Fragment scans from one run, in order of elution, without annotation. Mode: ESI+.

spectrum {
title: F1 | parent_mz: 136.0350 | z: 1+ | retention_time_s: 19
n & m/z & Intensity \\
1 & 122.0193 & 100 \\
2 & 113.0190 & 39 \\
3 & 136.0349 & 30 \\
4 & 121.9663 & 19 \\
5 & 99.0033 & 15 \\
6 & 76.9333 & 11 \\
7 & 97.0078 & 10 \\
8 & 117.9595 & 8 \\
9 & 90.9478 & 8 \\
10 & 62.9294 & 8 \\
11 & 84.9599 & 7 \\
12 & 72.9373 & 7 \\
13 & 104.9635 & 6 \\
14 & 94.9436 & 4 \\
}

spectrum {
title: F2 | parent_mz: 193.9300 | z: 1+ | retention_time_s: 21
n & m/z & Intensity \\
1 & 135.0440 & 100 \\
2 & 58.0655 & 33 \\
3 & 188.9245 & 28 \\
4 & 193.9296 & 21 \\
5 & 111.9681 & 7 \\
6 & 170.9729 & 6 \\
7 & 179.0677 & 4 \\
}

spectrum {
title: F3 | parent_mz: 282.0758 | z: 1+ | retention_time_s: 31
n & m/z & Intensity \\
1 & 282.0757 & 100 \\
2 & 238.0867 & 73 \\
3 & 208.8828 & 27 \\
4 & 226.8927 & 21 \\
5 & 264.8727 & 16 \\
6 & 236.8779 & 7 \\
7 & 164.8349 & 6 \\
8 & 133.9202 & 6 \\
}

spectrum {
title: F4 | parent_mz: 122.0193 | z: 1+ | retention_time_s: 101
n & m/z & Intensity \\
1 & 122.0193 & 100 \\
2 & 97.0077 & 26 \\
3 & 62.9294 & 14 \\
4 & 78.9973 & 6 \\
5 & 99.0032 & 5 \\
6 & 60.9869 & 3 \\
7 & 120.0239 & 2 \\
8 & 84.9597 & 2 \\
9 & 104.0087 & 2 \\
10 & 100.0245 & 2 \\
11 & 79.0181 & 2 \\
12 & 103.9557 & 2 \\
13 & 116.9664 & 1 \\
}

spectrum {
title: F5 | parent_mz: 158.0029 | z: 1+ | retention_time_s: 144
n & m/z & Intensity \\
1 & 125.0025 & 100 \\
2 & 117.9595 & 81 \\
3 & 115.9641 & 72 \\
4 & 106.9919 & 47 \\
5 & 97.0077 & 43 \\
6 & 74.9379 & 28 \\
7 & 76.9333 & 24 \\
8 & 55.9348 & 23 \\
9 & 133.9745 & 23 \\
10 & 135.9702 & 23 \\
11 & 128.9505 & 18 \\
12 & 92.9479 & 12 \\
13 & 72.9373 & 10 \\
14 & 94.9434 & 9 \\
}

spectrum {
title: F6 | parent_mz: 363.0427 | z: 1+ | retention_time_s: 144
n & m/z & Intensity \\
1 & 353.0594 & 100 \\
2 & 363.0425 & 48 \\
3 & 335.0470 & 47 \\
4 & 208.0394 & 24 \\
5 & 82.1144 & 6 \\
6 & 84.9596 & 6 \\
7 & 63.8875 & 5 \\
8 & 54.9454 & 5 \\
}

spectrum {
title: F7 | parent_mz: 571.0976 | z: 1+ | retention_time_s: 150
n & m/z & Intensity \\
1 & 301.0726 & 100 \\
2 & 293.0150 & 18 \\
3 & 302.0752 & 11 \\
4 & 146.0688 & 4 \\
}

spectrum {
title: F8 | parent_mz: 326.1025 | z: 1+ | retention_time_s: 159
n & m/z & Intensity \\
1 & 326.1024 & 100 \\
2 & 268.0603 & 31 \\
3 & 282.0755 & 31 \\
4 & 262.8790 & 6 \\
5 & 210.0555 & 6 \\
6 & 145.8772 & 6 \\
7 & 78.9527 & 6 \\
8 & 254.0830 & 6 \\
9 & 145.9189 & 5 \\
10 & 158.0118 & 5 \\
11 & 107.0545 & 5 \\
12 & 81.1169 & 4 \\
}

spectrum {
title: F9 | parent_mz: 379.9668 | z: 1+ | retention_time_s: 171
n & m/z & Intensity \\
1 & 108.0443 & 100 \\
2 & 374.9611 & 49 \\
3 & 130.0651 & 27 \\
4 & 356.9502 & 24 \\
5 & 216.2312 & 5 \\
6 & 85.9462 & 5 \\
7 & 355.8694 & 5 \\
8 & 99.1230 & 4 \\
9 & 308.8588 & 4 \\
10 & 79.9405 & 4 \\
11 & 85.9374 & 4 \\
}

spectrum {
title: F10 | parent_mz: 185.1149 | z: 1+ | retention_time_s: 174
n & m/z & Intensity \\
1 & 84.9598 & 100 \\
2 & 120.9649 & 20 \\
3 & 102.9702 & 19 \\
4 & 143.9969 & 18 \\
5 & 185.1147 & 13 \\
6 & 125.9858 & 10 \\
7 & 162.0074 & 6 \\
8 & 107.0601 & 5 \\
}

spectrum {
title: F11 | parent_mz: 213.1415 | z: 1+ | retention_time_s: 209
n & m/z & Intensity \\
1 & 149.9405 & 100 \\
2 & 131.9299 & 50 \\
3 & 213.1417 & 32 \\
4 & 173.0008 & 22 \\
5 & 145.0426 & 17 \\
6 & 129.0479 & 12 \\
7 & 172.9560 & 12 \\
8 & 148.9690 & 10 \\
9 & 90.9031 & 10 \\
10 & 195.1317 & 6 \\
11 & 88.0757 & 6 \\
12 & 84.9599 & 5 \\
13 & 141.0005 & 5 \\
14 & 131.9743 & 5 \\
}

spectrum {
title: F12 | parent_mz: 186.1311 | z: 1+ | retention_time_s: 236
n & m/z & Intensity \\
1 & 163.1148 & 100 \\
2 & 84.9598 & 44 \\
3 & 163.9878 & 38 \\
4 & 93.0366 & 36 \\
5 & 88.0217 & 36 \\
6 & 79.0211 & 34 \\
7 & 61.0108 & 33 \\
8 & 121.9668 & 14 \\
9 & 145.1046 & 14 \\
10 & 81.0005 & 14 \\
11 & 74.0967 & 12 \\
12 & 107.0520 & 10 \\
13 & 122.9650 & 8 \\
14 & 62.9903 & 8 \\
}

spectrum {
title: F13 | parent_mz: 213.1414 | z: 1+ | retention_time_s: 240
n & m/z & Intensity \\
1 & 149.9406 & 100 \\
2 & 213.1423 & 46 \\
3 & 131.9299 & 46 \\
4 & 145.0432 & 15 \\
5 & 90.9034 & 14 \\
6 & 172.9566 & 14 \\
7 & 148.9689 & 13 \\
8 & 173.0007 & 12 \\
9 & 130.9584 & 9 \\
10 & 131.9743 & 9 \\
11 & 129.0479 & 8 \\
12 & 195.1316 & 8 \\
13 & 88.0757 & 4 \\
14 & 154.9901 & 4 \\
}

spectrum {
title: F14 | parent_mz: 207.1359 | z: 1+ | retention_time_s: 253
n & m/z & Intensity \\
1 & 84.9599 & 100 \\
2 & 143.9969 & 22 \\
3 & 102.9703 & 18 \\
4 & 125.9864 & 15 \\
5 & 115.9641 & 7 \\
6 & 120.9809 & 4 \\
7 & 207.1360 & 3 \\
8 & 149.0598 & 3 \\
}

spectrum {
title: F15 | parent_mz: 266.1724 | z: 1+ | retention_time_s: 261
n & m/z & Intensity \\
1 & 266.1723 & 100 \\
2 & 210.0917 & 12 \\
3 & 65.8832 & 7 \\
}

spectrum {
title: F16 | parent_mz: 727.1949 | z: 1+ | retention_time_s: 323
n & m/z & Intensity \\
1 & 414.0641 & 100 \\
2 & 370.0743 & 78 \\
3 & 268.0979 & 16 \\
4 & 329.0350 & 9 \\
5 & 374.0718 & 9 \\
6 & 415.0712 & 6 \\
7 & 256.0984 & 6 \\
8 & 342.0429 & 6 \\
9 & 354.0412 & 5 \\
10 & 287.0880 & 5 \\
11 & 264.8230 & 4 \\
12 & 208.1750 & 4 \\
13 & 79.9921 & 3 \\
}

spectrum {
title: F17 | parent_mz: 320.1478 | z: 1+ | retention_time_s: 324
n & m/z & Intensity \\
1 & 320.1470 & 100 \\
2 & 292.1155 & 35 \\
3 & 274.8529 & 11 \\
4 & 256.8408 & 4 \\
5 & 293.1190 & 4 \\
6 & 310.1254 & 3 \\
7 & 192.9888 & 2 \\
8 & 98.0507 & 2 \\
9 & 305.0886 & 2 \\
10 & 93.8712 & 2 \\
}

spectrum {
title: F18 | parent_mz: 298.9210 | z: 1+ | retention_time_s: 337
n & m/z & Intensity \\
1 & 298.9207 & 100 \\
2 & 234.9768 & 53 \\
3 & 88.0218 & 33 \\
4 & 253.8801 & 13 \\
5 & 197.9447 & 13 \\
6 & 222.9759 & 13 \\
7 & 197.8919 & 9 \\
8 & 219.9531 & 8 \\
9 & 252.8929 & 8 \\
10 & 68.0750 & 6 \\
11 & 84.8808 & 5 \\
12 & 51.9229 & 5 \\
}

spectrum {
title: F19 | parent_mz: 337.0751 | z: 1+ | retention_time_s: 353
n & m/z & Intensity \\
1 & 337.0744 & 100 \\
2 & 299.0605 & 4 \\
3 & 204.9961 & 4 \\
4 & 89.0615 & 4 \\
5 & 129.8940 & 3 \\
6 & 185.0356 & 3 \\
7 & 235.2764 & 3 \\
}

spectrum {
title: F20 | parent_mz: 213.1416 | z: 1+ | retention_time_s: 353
n & m/z & Intensity \\
1 & 149.9405 & 100 \\
2 & 131.9299 & 53 \\
3 & 148.9686 & 18 \\
4 & 213.1423 & 17 \\
5 & 90.9034 & 13 \\
6 & 130.9583 & 11 \\
7 & 172.9566 & 8 \\
8 & 145.0427 & 7 \\
9 & 173.0011 & 6 \\
10 & 167.9517 & 6 \\
11 & 121.9580 & 5 \\
12 & 131.9739 & 4 \\
13 & 148.9439 & 4 \\
14 & 195.1313 & 4 \\
}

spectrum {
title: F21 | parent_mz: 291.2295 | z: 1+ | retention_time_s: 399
n & m/z & Intensity \\
1 & 291.2294 & 100 \\
2 & 269.0566 & 15 \\
3 & 226.9218 & 12 \\
4 & 184.1884 & 4 \\
5 & 194.8211 & 4 \\
}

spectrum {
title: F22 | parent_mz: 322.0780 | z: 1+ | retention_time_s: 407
n & m/z & Intensity \\
1 & 299.0616 & 100 \\
2 & 300.0623 & 13 \\
3 & 283.0294 & 11 \\
4 & 281.0514 & 11 \\
}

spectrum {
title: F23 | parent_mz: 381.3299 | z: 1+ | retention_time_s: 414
n & m/z & Intensity \\
1 & 381.3300 & 100 \\
2 & 145.0432 & 24 \\
3 & 129.0480 & 14 \\
4 & 363.3205 & 13 \\
5 & 121.0072 & 4 \\
6 & 94.0325 & 3 \\
7 & 109.1074 & 3 \\
}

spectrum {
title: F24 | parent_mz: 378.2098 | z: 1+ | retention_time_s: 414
n & m/z & Intensity \\
1 & 337.1821 & 100 \\
2 & 335.1674 & 43 \\
3 & 355.1939 & 32 \\
4 & 338.1850 & 18 \\
5 & 333.1540 & 4 \\
6 & 378.2123 & 4 \\
7 & 243.1099 & 3 \\
8 & 245.1540 & 3 \\
}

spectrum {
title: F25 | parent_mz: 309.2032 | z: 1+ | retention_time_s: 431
n & m/z & Intensity \\
1 & 309.2030 & 100 \\
2 & 244.9809 & 19 \\
3 & 262.9931 & 7 \\
4 & 72.9377 & 7 \\
5 & 174.9130 & 6 \\
}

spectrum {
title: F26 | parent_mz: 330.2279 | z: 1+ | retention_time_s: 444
n & m/z & Intensity \\
1 & 171.0141 & 100 \\
2 & 239.1131 & 29 \\
3 & 155.0192 & 20 \\
4 & 153.0034 & 18 \\
5 & 307.2116 & 14 \\
6 & 223.1185 & 7 \\
7 & 221.1026 & 7 \\
8 & 172.0135 & 5 \\
9 & 137.0088 & 3 \\
}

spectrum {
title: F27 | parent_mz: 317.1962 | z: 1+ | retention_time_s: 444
n & m/z & Intensity \\
1 & 185.0297 & 100 \\
2 & 317.1963 & 72 \\
3 & 171.0142 & 30 \\
4 & 167.0190 & 18 \\
5 & 169.0349 & 10 \\
6 & 155.0190 & 7 \\
7 & 270.8597 & 4 \\
8 & 153.0034 & 4 \\
}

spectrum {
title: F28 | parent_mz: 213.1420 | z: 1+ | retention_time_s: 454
n & m/z & Intensity \\
1 & 149.9406 & 100 \\
2 & 131.9299 & 51 \\
3 & 213.1420 & 17 \\
4 & 148.9684 & 14 \\
5 & 90.9034 & 11 \\
6 & 130.9583 & 8 \\
7 & 145.0432 & 7 \\
8 & 172.9565 & 6 \\
9 & 167.9508 & 5 \\
10 & 195.1312 & 4 \\
11 & 129.0481 & 4 \\
12 & 173.0009 & 4 \\
13 & 121.9575 & 4 \\
14 & 131.9743 & 3 \\
}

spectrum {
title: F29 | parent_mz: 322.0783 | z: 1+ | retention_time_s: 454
n & m/z & Intensity \\
1 & 299.0614 & 100 \\
2 & 283.0306 & 15 \\
3 & 300.0627 & 14 \\
4 & 281.0502 & 13 \\
5 & 266.9991 & 4 \\
}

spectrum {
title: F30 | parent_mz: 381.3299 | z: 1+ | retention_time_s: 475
n & m/z & Intensity \\
1 & 381.3292 & 100 \\
2 & 145.0429 & 22 \\
3 & 129.0477 & 21 \\
4 & 347.2874 & 4 \\
5 & 363.3208 & 4 \\
6 & 81.0230 & 3 \\
7 & 86.9631 & 3 \\
8 & 182.9178 & 3 \\
9 & 62.9421 & 2 \\
10 & 84.0357 & 2 \\
}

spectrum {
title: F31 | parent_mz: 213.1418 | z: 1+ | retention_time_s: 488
n & m/z & Intensity \\
1 & 149.9405 & 100 \\
2 & 131.9299 & 52 \\
3 & 213.1419 & 21 \\
4 & 90.9034 & 11 \\
5 & 172.9568 & 8 \\
6 & 145.0428 & 7 \\
7 & 148.9678 & 6 \\
8 & 167.9517 & 5 \\
9 & 130.9585 & 4 \\
10 & 129.0482 & 4 \\
11 & 195.1311 & 4 \\
}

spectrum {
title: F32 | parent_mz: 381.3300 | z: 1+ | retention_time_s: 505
n & m/z & Intensity \\
1 & 381.3301 & 100 \\
2 & 145.0430 & 20 \\
3 & 129.0476 & 14 \\
4 & 363.3171 & 6 \\
5 & 85.0578 & 3 \\
6 & 216.2507 & 3 \\
}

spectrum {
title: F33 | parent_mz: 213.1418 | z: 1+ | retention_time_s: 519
n & m/z & Intensity \\
1 & 149.9405 & 100 \\
2 & 131.9299 & 57 \\
3 & 213.1419 & 31 \\
4 & 90.9033 & 12 \\
5 & 145.0430 & 10 \\
6 & 172.9564 & 10 \\
7 & 129.0478 & 7 \\
8 & 195.1310 & 6 \\
9 & 167.9512 & 5 \\
}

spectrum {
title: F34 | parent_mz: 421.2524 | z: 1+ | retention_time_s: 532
n & m/z & Intensity \\
1 & 357.2089 & 100 \\
2 & 339.1967 & 35 \\
3 & 337.1845 & 31 \\
4 & 355.1935 & 19 \\
5 & 335.1663 & 18 \\
6 & 375.2185 & 16 \\
7 & 358.2127 & 8 \\
8 & 321.1452 & 5 \\
9 & 380.2276 & 5 \\
10 & 146.9825 & 4 \\
11 & 174.8565 & 4 \\
12 & 321.2525 & 3 \\
13 & 407.3065 & 3 \\
14 & 76.0322 & 3 \\
}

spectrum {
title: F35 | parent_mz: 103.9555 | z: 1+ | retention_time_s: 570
n & m/z & Intensity \\
1 & 62.9295 & 100 \\
2 & 58.0656 & 4 \\
}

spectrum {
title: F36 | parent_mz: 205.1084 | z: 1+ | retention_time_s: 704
n & m/z & Intensity \\
1 & 113.9637 & 100 \\
2 & 131.9743 & 33 \\
3 & 205.1087 & 21 \\
4 & 163.0980 & 11 \\
5 & 72.9373 & 10 \\
6 & 154.9901 & 9 \\
7 & 164.0818 & 8 \\
8 & 163.0862 & 5 \\
9 & 164.0935 & 5 \\
10 & 188.0816 & 4 \\
11 & 162.1018 & 4 \\
12 & 122.0711 & 3 \\
}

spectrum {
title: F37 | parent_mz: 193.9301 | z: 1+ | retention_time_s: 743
n & m/z & Intensity \\
1 & 135.0441 & 100 \\
2 & 111.9684 & 50 \\
3 & 188.9248 & 47 \\
4 & 193.9301 & 34 \\
5 & 58.0656 & 28 \\
6 & 129.9787 & 21 \\
7 & 141.9704 & 19 \\
8 & 170.9731 & 18 \\
9 & 170.9141 & 14 \\
10 & 70.9421 & 6 \\
11 & 147.9562 & 3 \\
12 & 146.9739 & 3 \\
13 & 107.0494 & 3 \\
}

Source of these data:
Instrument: Q Exactive
Run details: method: C18 reversed-phase UHPLC, Q Exactive, LC-MS/MS; run type: standard; material: six-compound sulfonamide standard mix (sulfamethizole, sulfachloropyridazine, sulfadimethoxine and others)
Project: ONR - Primary - Standards
Keywords: metabolomics, ONR, SEED, Standards
Accession: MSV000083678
